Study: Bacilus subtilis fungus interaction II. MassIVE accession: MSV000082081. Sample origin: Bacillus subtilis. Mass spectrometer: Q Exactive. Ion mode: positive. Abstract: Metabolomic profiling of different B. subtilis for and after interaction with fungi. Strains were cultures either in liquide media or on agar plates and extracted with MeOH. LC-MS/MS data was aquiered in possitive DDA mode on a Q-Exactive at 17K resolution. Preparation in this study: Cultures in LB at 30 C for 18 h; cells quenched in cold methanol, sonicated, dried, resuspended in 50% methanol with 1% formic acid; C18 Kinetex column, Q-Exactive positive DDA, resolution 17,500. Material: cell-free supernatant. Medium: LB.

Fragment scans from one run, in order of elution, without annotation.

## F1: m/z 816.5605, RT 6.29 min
91.012,0.04;
93.911,0.04;
150.903,0.04;
204.099,0.04;
223.816,0.04;
270.148,0.04;
288.160,0.06;
293.172,0.20;
644.412,0.13;
729.643,0.04;
756.534,0.06;
816.561,1.00

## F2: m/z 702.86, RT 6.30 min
90.977,0.53;
142.176,0.04;
158.964,0.62;
226.952,1.00;
254.066,0.05;
339.045,0.05;
362.926,0.15;
430.822,0.05

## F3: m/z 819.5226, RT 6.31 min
125.161,0.03;
213.091,0.15;
231.101,0.12;
235.097,0.04;
241.086,0.14;
259.097,0.22;
277.107,0.15;
286.128,0.04;
287.090,0.13;
305.102,0.19;
323.113,0.28;
647.383,0.05;
648.677,0.05;
759.494,0.11;
819.522,1.00

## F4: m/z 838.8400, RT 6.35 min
90.977,0.27;
158.964,0.44;
162.907,0.03;
226.952,1.00;
362.926,0.20;
430.912,0.23;
585.369,0.05;
680.942,0.03

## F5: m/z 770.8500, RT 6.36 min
90.977,0.26;
112.059,0.02;
158.964,0.39;
167.172,0.03;
226.952,1.00;
298.057,0.03;
362.928,0.27;
367.818,0.03;
430.912,0.04;
576.266,0.03;
628.648,0.03

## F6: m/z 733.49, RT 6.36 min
145.065,0.02;
161.096,0.02;
187.076,0.04;
189.092,0.08;
205.087,0.04;
207.102,0.12;
217.086,0.03;
233.081,0.04;
235.097,0.12;
237.075,0.02;
255.086,0.02;
261.076,0.02;
279.085,0.15;
297.096,0.08;
334.181,0.02;
360.093,0.02;
449.216,0.02;
561.343,0.07;
617.403,0.02;
621.361,0.09;
673.465,0.08;
733.487,1.00

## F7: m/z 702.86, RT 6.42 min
90.977,0.44;
104.889,0.02;
109.863,0.02;
158.964,0.50;
217.086,0.02;
226.952,1.00;
362.926,0.19

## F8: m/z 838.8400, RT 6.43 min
90.977,0.30;
110.975,0.02;
112.843,0.02;
158.964,0.44;
226.952,1.00;
294.939,0.03;
362.926,0.22;
430.917,0.18;
669.517,0.02

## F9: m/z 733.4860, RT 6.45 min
159.080,0.04;
177.092,0.03;
187.076,0.08;
189.092,0.04;
205.086,0.17;
207.101,0.04;
215.071,0.04;
217.087,0.02;
233.081,0.27;
235.096,0.06;
237.076,0.07;
251.091,0.11;
261.075,0.20;
279.086,0.37;
289.145,0.03;
297.096,0.21;
353.160,0.03;
510.874,0.02;
561.340,0.08;
570.606,0.02;
673.464,0.10;
733.487,1.00

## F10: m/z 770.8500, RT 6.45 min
90.977,0.43;
105.055,0.02;
152.172,0.03;
158.964,0.51;
211.045,0.02;
226.952,1.00;
243.874,0.02;
294.938,0.04;
326.150,0.03;
362.927,0.26;
395.302,0.03;
430.913,0.09;
497.076,0.03;
599.143,0.03;
642.166,0.03;
658.184,0.03

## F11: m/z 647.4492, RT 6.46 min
149.060,0.16;
165.055,0.07;
175.039,0.05;
193.049,0.13;
211.060,0.18;
229.071,0.17;
318.178,0.01;
363.176,0.02;
423.202,0.04;
461.034,0.01;
475.304,0.07;
535.323,0.13;
587.427,0.08;
647.450,1.00

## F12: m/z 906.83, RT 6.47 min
90.977,0.40;
158.964,0.59;
190.120,0.05;
226.952,1.00;
362.928,0.32;
430.914,0.25

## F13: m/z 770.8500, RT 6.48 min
87.946,0.02;
88.050,0.02;
90.977,0.30;
133.147,0.02;
158.964,0.59;
164.047,0.02;
226.952,1.00;
294.938,0.03;
362.926,0.21;
430.915,0.09;
481.577,0.02

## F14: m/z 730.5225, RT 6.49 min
112.092,0.02;
171.066,0.03;
248.129,0.04;
266.137,0.06;
294.134,0.40;
305.172,0.04;
312.142,0.23;
321.205,0.03;
391.282,0.58;
394.046,0.03;
403.189,0.03;
417.298,0.10;
477.320,0.34;
558.373,0.04;
635.630,0.03;
730.524,1.00

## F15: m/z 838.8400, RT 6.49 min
90.977,0.29;
158.964,0.47;
226.930,0.04;
226.952,1.00;
247.958,0.02;
282.072,0.02;
294.939,0.05;
362.927,0.23;
430.914,0.16;
547.271,0.02;
626.936,0.02

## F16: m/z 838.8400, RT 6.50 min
90.977,0.29;
158.964,0.47;
168.895,0.02;
203.913,0.02;
226.952,1.00;
294.939,0.04;
362.927,0.26;
414.374,0.02;
430.914,0.16;
458.523,0.02;
571.256,0.02;
579.188,0.02

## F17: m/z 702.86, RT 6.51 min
90.977,0.32;
158.964,0.44;
225.998,0.02;
226.952,1.00;
294.938,0.03;
362.927,0.19;
400.786,0.02;
430.913,0.04;
695.662,0.02

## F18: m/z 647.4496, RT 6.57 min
121.065,0.01;
135.009,0.01;
137.060,0.01;
142.147,0.01;
165.055,0.01;
183.066,0.01;
193.050,0.05;
211.060,0.12;
251.053,0.01;
259.728,0.01;
303.158,0.01;
311.074,0.01;
349.234,0.01;
363.179,0.03;
405.478,0.01;
423.198,0.06;
474.296,0.03;
475.301,0.07;
491.335,0.01;
535.324,0.13;
587.427,0.07;
647.450,1.00

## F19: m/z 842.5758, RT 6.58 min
83.933,0.03;
131.823,0.03;
169.804,0.03;
254.154,0.12;
272.162,0.04;
273.148,0.05;
282.148,0.11;
300.158,0.19;
318.171,0.10;
328.153,0.05;
346.164,0.26;
364.176,0.05;
455.805,0.03;
498.286,0.05;
610.410,0.05;
670.427,0.05;
782.555,0.12;
842.577,1.00

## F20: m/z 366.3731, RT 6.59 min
81.070,0.26;
83.086,0.38;
85.101,0.11;
95.086,0.26;
97.065,0.08;
97.101,0.39;
100.076,0.12;
107.086,0.14;
109.101,0.17;
111.080,0.12;
111.117,0.22;
114.091,0.15;
121.101,0.16;
123.117,0.11;
125.096,0.10;
128.107,0.11;
135.117,0.25;
149.133,0.14;
163.148,0.09;
331.336,0.30;
349.347,0.31;
366.373,1.00

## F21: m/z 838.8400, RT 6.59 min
90.977,0.27;
158.964,0.53;
226.952,1.00;
294.940,0.02;
362.927,0.22;
430.913,0.20

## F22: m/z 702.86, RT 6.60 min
90.977,0.41;
158.964,0.55;
226.952,1.00;
294.938,0.03;
325.787,0.02;
362.926,0.22;
430.914,0.03

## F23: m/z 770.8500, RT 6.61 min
90.977,0.38;
91.931,0.02;
158.964,0.53;
226.952,1.00;
294.938,0.04;
362.926,0.26;
430.915,0.08

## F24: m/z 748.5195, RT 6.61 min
94.049,0.05;
111.905,0.06;
177.091,0.07;
205.086,0.24;
206.090,0.21;
251.091,0.72;
252.095,0.35;
269.101,0.12;
280.867,0.06;
374.449,0.06;
636.400,0.07;
688.507,0.11;
748.517,1.00

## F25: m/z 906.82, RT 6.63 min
90.977,0.31;
158.964,0.42;
159.052,0.03;
226.952,1.00;
362.927,0.17;
430.914,0.13;
617.350,0.03

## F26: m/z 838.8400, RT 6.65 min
90.977,0.23;
98.022,0.03;
131.990,0.03;
151.058,0.03;
158.964,0.38;
226.952,1.00;
261.095,0.03;
311.931,0.03;
358.228,0.03;
362.927,0.21;
430.916,0.14

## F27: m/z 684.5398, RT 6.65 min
151.076,0.04;
179.071,0.09;
197.080,0.15;
207.066,0.14;
225.054,0.04;
225.076,1.00;
243.087,0.10;
355.211,0.03;
467.339,0.02;
520.661,0.02

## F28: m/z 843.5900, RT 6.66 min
78.098,0.05;
180.976,0.06;
219.174,0.08;
227.967,0.06;
277.154,0.06;
300.159,0.07;
305.149,0.11;
328.154,0.07;
346.166,0.06;
360.266,0.07;
783.576,0.33;
843.587,1.00

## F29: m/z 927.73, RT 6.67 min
279.903,0.05;
311.915,0.04;
335.218,0.22;
462.375,0.04;
525.969,0.04;
594.296,0.05;
629.478,0.07;
671.486,0.16;
720.935,0.05;
773.621,0.04;
927.724,1.00

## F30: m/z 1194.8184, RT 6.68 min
83.049,0.07;
107.049,0.18;
149.060,0.12;
159.081,0.03;
163.112,0.42;
203.143,0.04;
205.123,0.10;
219.175,1.00;
261.185,0.02;
415.176,0.08;
471.237,0.04;
563.228,0.50;
619.291,0.23;
675.354,0.17;
711.281,0.03;
729.291,0.15;
731.416,0.17;
785.352,0.03;
787.478,0.04;
843.545,0.03;
899.596,0.03

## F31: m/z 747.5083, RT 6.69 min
80.047,0.06;
97.039,0.07;
176.955,0.08;
204.775,0.07;
205.087,0.14;
223.099,0.11;
224.903,0.07;
233.081,0.26;
246.127,0.08;
251.092,0.63;
269.101,0.07;
297.819,0.07;
374.985,0.07;
456.174,0.08;
667.710,0.07;
687.477,0.12;
707.814,0.10;
722.870,0.08;
747.500,1.00

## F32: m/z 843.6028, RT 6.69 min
96.979,0.03;
135.903,0.04;
219.175,0.08;
227.123,0.04;
233.819,0.04;
277.154,0.15;
305.149,0.21;
392.088,0.04;
428.216,0.04;
488.466,0.04;
662.306,0.05;
761.605,0.07;
783.583,0.38;
843.598,1.00

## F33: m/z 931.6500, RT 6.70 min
83.984,0.07;
107.023,0.05;
146.174,0.06;
149.075,0.06;
213.091,0.26;
221.753,0.07;
231.101,0.10;
241.166,0.07;
259.095,0.33;
305.102,0.39;
323.113,0.25;
339.959,0.06;
475.227,0.07;
871.620,0.09;
931.646,1.00

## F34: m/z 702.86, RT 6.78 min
90.977,0.35;
158.964,0.46;
226.952,1.00;
294.938,0.03;
362.927,0.16;
502.267,0.02

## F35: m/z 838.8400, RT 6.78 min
90.977,0.26;
158.964,0.37;
226.952,1.00;
294.940,0.03;
362.926,0.23;
430.914,0.16

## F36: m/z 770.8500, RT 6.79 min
90.977,0.29;
158.964,0.43;
226.952,1.00;
362.926,0.21;
430.912,0.11

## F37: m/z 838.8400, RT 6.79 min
90.977,0.24;
158.964,0.42;
226.952,1.00;
261.022,0.02;
294.938,0.04;
362.928,0.24;
430.914,0.10

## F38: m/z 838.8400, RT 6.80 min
90.977,0.26;
148.146,0.02;
158.964,0.45;
175.931,0.02;
226.930,0.04;
226.952,1.00;
294.939,0.04;
362.928,0.22;
430.915,0.18;
477.225,0.02;
507.734,0.02;
696.853,0.03

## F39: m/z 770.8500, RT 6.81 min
90.977,0.37;
158.964,0.67;
226.952,1.00;
362.928,0.33;
430.916,0.08

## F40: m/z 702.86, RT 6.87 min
90.977,0.41;
91.931,0.02;
150.828,0.02;
158.964,0.56;
226.952,1.00;
294.938,0.04;
362.928,0.23;
397.812,0.02;
430.919,0.03

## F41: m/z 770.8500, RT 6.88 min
90.977,0.42;
158.964,0.62;
226.952,1.00;
362.928,0.21;
430.914,0.11

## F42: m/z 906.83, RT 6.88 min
90.977,0.27;
158.964,0.47;
221.171,0.03;
226.952,1.00;
226.974,0.04;
294.939,0.04;
362.926,0.25;
375.276,0.02;
430.914,0.20;
522.709,0.02;
613.832,0.02

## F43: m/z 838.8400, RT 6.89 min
90.977,0.29;
158.964,0.47;
226.952,1.00;
294.939,0.03;
362.928,0.24;
430.915,0.16

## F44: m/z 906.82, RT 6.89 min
84.032,0.03;
90.977,0.39;
158.964,0.56;
226.952,1.00;
362.926,0.23;
430.915,0.17;
521.385,0.02;
780.478,0.03

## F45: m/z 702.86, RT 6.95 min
90.977,0.46;
158.964,0.59;
226.952,1.00;
294.940,0.04;
362.927,0.19;
430.914,0.02;
459.405,0.02;
473.521,0.02;
511.023,0.02

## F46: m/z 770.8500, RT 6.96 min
90.977,0.27;
158.964,0.40;
226.952,1.00;
294.938,0.03;
362.927,0.21;
430.911,0.09

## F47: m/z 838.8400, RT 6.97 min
90.977,0.27;
158.964,0.42;
226.952,1.00;
294.939,0.03;
362.926,0.16;
430.915,0.16

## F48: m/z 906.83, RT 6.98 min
90.977,0.23;
91.897,0.02;
158.965,0.40;
202.964,0.03;
226.952,1.00;
249.985,0.02;
278.280,0.03;
362.927,0.26;
411.403,0.03;
430.914,0.23;
597.113,0.03;
795.455,0.03;
868.775,0.03

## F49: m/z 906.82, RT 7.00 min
90.977,0.27;
144.985,0.02;
158.964,0.49;
226.952,1.00;
294.939,0.02;
362.927,0.15;
385.745,0.02;
409.149,0.03;
430.916,0.11;
441.535,0.02;
475.095,0.02

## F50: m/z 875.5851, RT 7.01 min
213.091,0.10;
231.102,0.05;
259.097,0.25;
277.106,0.06;
287.052,0.06;
287.089,0.06;
305.101,0.20;
323.112,0.18;
412.847,0.05;
437.794,0.04;
815.566,0.07;
875.585,1.00

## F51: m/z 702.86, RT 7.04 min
90.977,0.36;
158.964,0.54;
226.952,1.00;
294.938,0.03;
362.926,0.16;
430.914,0.03

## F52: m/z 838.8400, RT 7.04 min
90.977,0.33;
158.964,0.45;
226.952,1.00;
294.939,0.03;
362.926,0.22;
430.913,0.20

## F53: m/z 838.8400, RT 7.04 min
90.977,0.31;
158.964,0.52;
226.952,1.00;
294.939,0.03;
362.927,0.26;
430.912,0.23;
651.647,0.02

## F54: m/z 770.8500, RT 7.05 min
90.977,0.32;
158.964,0.52;
226.952,1.00;
294.938,0.03;
362.927,0.21;
430.914,0.07

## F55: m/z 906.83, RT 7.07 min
79.979,0.02;
84.936,0.02;
90.977,0.31;
158.964,0.57;
226.952,1.00;
294.940,0.03;
308.070,0.02;
312.167,0.03;
362.926,0.35;
407.693,0.02;
430.916,0.26;
498.896,0.04;
574.040,0.03;
729.761,0.03

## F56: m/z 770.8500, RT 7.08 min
90.977,0.33;
158.964,0.52;
226.952,1.00;
294.938,0.02;
362.927,0.22;
430.914,0.11

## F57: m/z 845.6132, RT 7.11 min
76.011,0.04;
80.900,0.03;
82.870,0.03;
123.923,0.03;
162.861,0.03;
173.910,0.04;
177.171,0.04;
189.091,0.17;
207.102,0.08;
217.087,0.05;
235.097,0.15;
277.096,0.04;
279.087,0.05;
297.097,0.08;
449.218,0.05;
524.263,0.04;
561.342,0.06;
673.469,0.15;
686.550,0.06;
785.589,0.08;
845.613,1.00

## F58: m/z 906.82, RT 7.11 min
90.977,0.34;
158.964,0.40;
226.952,1.00;
294.938,0.03;
307.246,0.02;
307.282,0.02;
362.927,0.22;
430.913,0.20;
454.541,0.02;
468.321,0.03;
468.460,0.02;
579.326,0.02

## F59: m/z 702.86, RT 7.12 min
90.977,0.43;
158.964,0.51;
226.952,1.00;
294.939,0.06;
362.927,0.23;
430.911,0.03

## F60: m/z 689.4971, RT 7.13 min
153.025,0.02;
353.121,0.02;
465.247,0.10;
577.372,0.23;
689.498,1.00

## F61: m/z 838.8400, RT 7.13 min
90.977,0.27;
158.964,0.42;
226.952,1.00;
294.937,0.03;
362.927,0.27;
430.914,0.15

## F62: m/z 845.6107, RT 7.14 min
189.092,0.07;
201.020,0.04;
207.102,0.14;
233.081,0.04;
235.096,0.12;
275.920,0.03;
279.086,0.14;
297.096,0.04;
480.165,0.03;
673.463,0.06;
785.586,0.07;
845.614,1.00

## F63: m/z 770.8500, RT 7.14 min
90.977,0.39;
158.964,0.50;
226.952,1.00;
294.940,0.02;
362.927,0.19;
430.915,0.07
